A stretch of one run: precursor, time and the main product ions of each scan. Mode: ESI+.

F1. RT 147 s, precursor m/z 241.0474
strong (>30%): 241.0473
medium (5-30%): 70.0657 183.0058 197.1068
weak (<5%): 69.0703 71.0641 79.1091 93.8806 149.0563

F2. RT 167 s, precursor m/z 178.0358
strong (>30%): 99.0681
medium (5-30%): 98.0603 178.0358

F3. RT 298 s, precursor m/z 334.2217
strong (>30%): 133.0989 136.0757 165.0555 166.0518 169.1229 233.1539 242.1587 270.1383 288.1491 311.1568 316.2320

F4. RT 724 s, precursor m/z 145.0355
strong (>30%): 121.9664 122.0194
medium (5-30%): 62.9296 97.0078 145.0355
weak (<5%): 84.9600 103.9557

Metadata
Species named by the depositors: Bacteria
Mass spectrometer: Q Exactive
Preparation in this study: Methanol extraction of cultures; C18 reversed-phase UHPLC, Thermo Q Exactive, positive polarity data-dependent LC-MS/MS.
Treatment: iron added
Strain: JB182
Study: Cheese culture extracts 20190516
